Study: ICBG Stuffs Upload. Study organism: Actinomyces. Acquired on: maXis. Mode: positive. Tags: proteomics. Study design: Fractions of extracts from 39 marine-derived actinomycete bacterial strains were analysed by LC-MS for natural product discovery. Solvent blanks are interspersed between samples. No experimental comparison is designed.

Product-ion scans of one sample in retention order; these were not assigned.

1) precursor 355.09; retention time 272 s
(54.30, 26),(102.07, 24),(122.80, 26),(128.45, 23),(177.08, 23),(179.08, 28),(180.08, 24),(189.07, 34),(190.89, 28),(191.15, 24),(194.91, 24),(197.07, 27),(198.49, 24),(215.82, 24),(230.09, 27),(235.08, 25),(245.07, 48),(249.06, 25),(252.86, 24),(254.87, 23),(263.11, 25),(273.06, 57),(274.07, 29),(291.08, 100),(291.91, 29),(298.37, 24),(319.07, 51),(329.88, 28)

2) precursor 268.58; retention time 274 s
(115.05, 10),(125.02, 19),(126.02, 17),(127.03, 24),(129.02, 15),(152.06, 26),(153.01, 32),(165.07, 24),(166.07, 11),(171.02, 13),(176.06, 57),(177.07, 28),(178.08, 92),(179.08, 45),(180.10, 19),(181.07, 17),(183.05, 9),(189.07, 15),(194.07, 10),(205.06, 100),(206.07, 18),(207.08, 20),(223.08, 15),(225.06, 12),(233.06, 31),(234.07, 10),(251.07, 16),(261.06, 16)

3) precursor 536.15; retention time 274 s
(93.70, 11),(127.03, 29),(128.04, 10),(143.04, 10),(166.05, 10),(171.01, 10),(184.10, 10),(216.75, 9),(251.07, 18),(255.46, 10),(278.08, 21),(279.07, 50),(280.10, 12),(291.06, 9),(306.07, 12),(307.06, 77),(307.10, 19),(308.06, 21),(309.07, 14),(310.49, 10),(330.08, 10),(344.12, 10),(356.09, 14),(433.09, 100),(434.09, 19),(435.09, 22),(492.17, 37),(493.16, 11)

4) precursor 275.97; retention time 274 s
(48.67, 20),(72.70, 23),(74.30, 19),(120.96, 18),(125.02, 21),(134.94, 37),(140.93, 23),(142.60, 21),(147.99, 22),(158.93, 22),(180.92, 26),(180.95, 20),(181.94, 18),(186.05, 20),(189.93, 20),(195.91, 20),(196.90, 24),(198.93, 52),(198.97, 20),(200.93, 40),(214.93, 25),(216.94, 42),(231.41, 21),(234.92, 27),(234.95, 100),(252.96, 37),(254.90, 18),(259.87, 19)

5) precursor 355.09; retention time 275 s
(48.81, 16),(61.43, 19),(71.48, 17),(72.03, 18),(151.67, 17),(167.09, 16),(190.07, 54),(194.91, 26),(208.08, 32),(218.06, 22),(220.07, 40),(221.06, 22),(235.08, 54),(236.08, 21),(245.07, 100),(246.05, 43),(246.07, 40),(247.06, 26),(262.06, 21),(263.08, 18),(273.07, 60),(274.07, 40),(277.06, 18),(290.07, 19),(291.08, 93),(292.08, 26),(319.07, 40),(334.88, 16)

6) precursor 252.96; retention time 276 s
(72.66, 17),(77.26, 18),(102.97, 17),(127.01, 19),(128.28, 19),(132.32, 19),(155.97, 20),(165.97, 18),(171.02, 23),(196.02, 20),(198.40, 18),(198.93, 48),(198.96, 19),(200.93, 19),(208.92, 28),(211.93, 19),(212.92, 19),(214.89, 19),(214.91, 23),(216.94, 20),(217.91, 20),(217.93, 19),(218.94, 26),(226.98, 20),(234.95, 100),(234.98, 19),(236.95, 21),(236.99, 18)

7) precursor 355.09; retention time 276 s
(107.53, 9),(133.18, 8),(165.08, 8),(179.08, 10),(189.07, 24),(190.07, 17),(191.08, 8),(204.06, 8),(208.08, 19),(216.06, 9),(217.07, 15),(220.09, 12),(221.06, 11),(235.09, 30),(236.08, 13),(245.07, 100),(246.07, 25),(248.06, 8),(262.06, 9),(263.08, 24),(264.07, 9),(273.07, 44),(274.07, 14),(276.05, 14),(276.91, 13),(291.08, 58),(292.08, 14),(319.07, 8)

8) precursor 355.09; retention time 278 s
(98.10, 28),(113.60, 26),(133.11, 26),(179.08, 25),(180.08, 29),(189.07, 43),(190.07, 41),(190.29, 27),(206.08, 27),(212.92, 30),(212.95, 25),(215.89, 25),(217.06, 25),(218.07, 25),(218.36, 28),(220.97, 28),(235.09, 63),(245.07, 100),(246.08, 32),(263.08, 54),(272.89, 27),(273.06, 49),(274.06, 30),(286.93, 35),(291.08, 81),(292.08, 27),(319.08, 33),(354.88, 29)

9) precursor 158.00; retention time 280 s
(50.90, 21),(56.00, 3),(87.77, 24),(87.97, 24),(88.95, 36),(97.96, 49),(100.96, 7),(106.97, 78),(107.47, 41),(115.97, 35),(116.34, 38),(116.93, 43),(118.18, 12),(120.94, 26),(123.01, 22),(124.97, 100),(126.82, 27),(133.98, 73),(134.48, 39),(134.94, 28),(139.12, 32),(142.98, 31),(152.95, 49)

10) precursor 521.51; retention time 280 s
(120.09, 59),(161.05, 72),(193.05, 81),(215.93, 74),(279.06, 54),(299.93, 53),(307.09, 57),(312.96, 62),(330.95, 54),(338.49, 67),(339.49, 64),(348.48, 57),(348.99, 77),(358.80, 54),(361.95, 100),(367.98, 69),(386.47, 68),(386.52, 68),(388.36, 52),(395.57, 74),(431.33, 54),(431.91, 59),(432.95, 58),(452.01, 65),(454.95, 57),(469.56, 62),(511.12, 57),(518.26, 62)

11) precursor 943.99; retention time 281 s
(252.12, 16),(362.14, 21),(417.16, 15),(464.28, 17),(497.25, 19),(509.89, 19),(546.04, 28),(551.75, 26),(630.61, 14),(657.97, 16),(686.67, 20),(711.93, 21),(717.78, 20),(735.62, 15),(764.24, 16),(766.92, 15),(770.20, 17),(773.37, 16),(823.64, 18),(826.57, 16),(855.31, 16),(881.93, 14),(902.00, 10),(922.02, 13),(941.40, 16),(943.98, 100),(944.14, 30),(944.31, 16)

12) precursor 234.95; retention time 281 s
(64.98, 26),(93.48, 36),(123.02, 30),(128.75, 41),(129.38, 27),(136.93, 37),(144.03, 33),(150.96, 25),(151.90, 28),(161.96, 32),(166.95, 33),(168.92, 27),(180.10, 39),(180.91, 39),(183.45, 41),(186.52, 43),(188.97, 33),(196.94, 23),(198.93, 100),(200.94, 49),(208.93, 49),(210.95, 27),(212.92, 34),(215.92, 37),(216.94, 45),(221.05, 28),(232.09, 27),(234.95, 59)
